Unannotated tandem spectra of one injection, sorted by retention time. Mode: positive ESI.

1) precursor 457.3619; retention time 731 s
mass/charge;Rel. Int.
146.9713;2344
146.9968;2124
149.0254;2124
152.9715;2168
172.1173;4732
181.0860;3980
192.0956;2831
193.0808;2035
193.1298;2610
216.0714;2212
232.1186;1990
235.1256;2079
242.1030;2035
295.0639;2522
308.7433;2388
311.2859;2124
320.2577;4024
411.3808;2344
440.3839;1946
455.3338;9999
455.3742;6235
455.4221;3759

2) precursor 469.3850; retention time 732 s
mass/charge;Rel. Int.
172.1151;3581
173.1177;265
286.0354;184
467.3716;339
469.3866;9999

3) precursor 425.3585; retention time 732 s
mass/charge;Rel. Int.
161.9948;85
167.1026;105
170.0144;93
171.0104;124
172.0298;73
182.0404;83
186.1192;59
189.0170;199
198.0382;73
198.0647;67
200.0460;122
216.0513;93
217.1006;73
223.1296;91
223.1638;71
236.1032;69
300.1848;91
301.0713;105
301.1403;95
301.1700;85
310.1537;63
315.1260;264
315.1847;75
318.2445;120
327.1296;69
339.2737;71
344.2298;83
360.1488;118
365.1989;93
382.2860;81
404.1298;87
409.4647;61
423.2063;105
423.3448;314
423.4119;65
425.3607;9999

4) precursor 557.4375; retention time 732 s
mass/charge;Rel. Int.
175.1357;99
196.0473;91
217.1238;143
218.0430;96
226.9442;112
243.1712;80
251.0408;163
257.2493;124
263.0861;86
265.1459;104
270.2445;127
270.9798;96
273.0378;86
282.1801;88
283.2582;80
285.1746;96
286.1041;112
309.0473;96
310.2959;91
316.2419;140
319.2392;117
320.2610;86
348.2713;127
357.0687;99
359.1680;99
375.2178;75
387.0241;88
387.3347;130
391.4168;86
459.3051;101
528.2318;112
541.2827;96
555.3247;86
555.4193;944
555.5029;166
557.4395;9999

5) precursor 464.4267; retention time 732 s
mass/charge;Rel. Int.
146.8920;3436
146.9695;4165
148.8941;4374
151.0957;4061
155.1796;4165
170.9636;4374
173.0184;5726
190.9643;3436
195.1078;5312
195.1430;3539
198.1557;5519
199.0895;6872
205.1343;4268
209.0144;4374
214.9918;3645
215.0797;3749
216.9923;5207
219.9862;4687
226.9538;4374
229.0402;9999
233.0442;5101
238.0021;8123
238.1171;4165
243.1170;3645
244.0836;5312
246.0498;5207
262.0706;4374
263.0395;3852
266.0896;3852
290.0934;3539
302.1262;4894
312.0768;5832
375.1569;4374
417.3351;4894
433.9526;5207
462.3081;9999

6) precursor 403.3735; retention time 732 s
mass/charge;Rel. Int.
147.1158;1544
153.0146;1312
167.0904;2470
170.9960;1776
171.0607;1544
174.9924;1892
178.0705;2973
178.1043;1467
179.0855;1428
180.0798;1312
191.0304;1312
192.0171;1815
195.1073;1428
196.1100;8417
199.0977;2162
202.9227;1583
209.0027;1815
213.0063;1660
217.0958;1312
218.0713;1428
234.8134;1197
234.9159;1853
259.8791;1621
265.9527;1737
283.2667;9999
284.2589;4980
285.2771;1390
293.1396;7260
302.1400;1621
305.2272;2510
311.2927;1428
312.2880;3359
312.3276;1506
314.9074;1660
336.2807;1660
349.1941;1428

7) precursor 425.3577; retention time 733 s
mass/charge;Rel. Int.
149.0300;66
151.1218;61
167.1058;76
168.1206;68
174.0111;51
189.0218;89
190.0241;77
193.1068;58
203.1225;57
215.0521;53
234.9532;54
240.2264;54
309.2820;119
315.1163;199
359.2281;61
405.1782;84
423.1964;73
423.2270;75
423.3445;389
425.3589;9999

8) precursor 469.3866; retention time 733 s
mass/charge;Rel. Int.
172.1138;5380
173.1183;471
208.0757;113
286.0336;240
467.3746;536
467.4351;120
469.3849;9999

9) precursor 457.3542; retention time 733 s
mass/charge;Rel. Int.
145.0965;127
152.9727;176
155.1443;209
156.1425;153
161.0400;120
163.1220;161
165.9960;131
174.1265;239
175.0152;161
181.0796;187
184.9731;157
196.0935;120
217.0371;221
232.1318;127
234.0575;176
254.9918;150
267.2017;191
283.1318;138
283.2569;127
289.2963;150
319.1779;179
320.2627;490
327.2525;153
329.0951;120
333.0100;116
347.1392;191
355.2213;224
383.1641;183
413.3682;183
415.3981;120
439.2188;209
455.1694;150
455.3400;654
455.4001;236
455.4781;191
457.3525;9999

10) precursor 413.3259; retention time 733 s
mass/charge;Rel. Int.
148.0904;342
153.0639;521
153.1303;244
164.9771;277
167.0748;244
167.1015;383
174.0047;342
188.0295;269
192.9351;326
197.1510;253
202.0393;310
204.0143;285
204.1015;301
231.0386;375
235.2181;236
237.1578;359
238.0834;432
283.3369;513
289.0810;244
297.3029;359
326.2465;301
333.3336;285
340.3797;318
372.3554;513
392.3991;244
395.1895;244
411.3013;481
411.3582;416
413.3219;9999

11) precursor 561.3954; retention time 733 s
mass/charge;Rel. Int.
147.1078;166
161.0941;162
165.0870;162
207.0983;178
209.1141;144
211.1020;162
227.1192;170
265.9746;140
275.1750;185
293.2125;140
314.2039;185
321.1943;144
348.2668;144
365.1173;144
387.0362;155
397.1248;162
398.2495;185
420.1438;162
425.0872;178
429.2701;162
446.3744;140
449.1798;162
459.3128;155
475.2315;151
483.3728;144
492.3269;162
499.3451;147
501.3610;174
517.3460;204
558.4343;408
558.9194;155
559.4357;1099
559.5185;268
559.5781;242
561.3990;9999

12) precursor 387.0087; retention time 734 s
mass/charge;Rel. Int.
147.0110;251
152.9744;316
158.0986;222
158.9635;294
159.0765;373
164.1462;229
172.1235;452
183.1046;316
190.0519;330
198.1302;236
200.0254;316
201.9456;1032
203.9387;975
204.0903;867
211.9373;982
211.9769;251
214.1640;559
215.9538;351
217.9728;323
233.1781;301
241.0604;258
243.0294;229
250.2009;316
256.2672;229
262.9677;280
275.1219;272
281.9587;301
285.0477;258
292.2120;272
295.3315;573
296.0226;236
296.3270;258
298.3055;308
312.3296;280
328.1980;323
385.2922;9999

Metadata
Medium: 10% cheese curd agar
Run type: medium control
Extract: acetonitrile
Method: Bruker compact qTOF, 90% methanol
Dataset: 20200311 Pseudomonas psychrophila sp JB418 MS2
MassIVE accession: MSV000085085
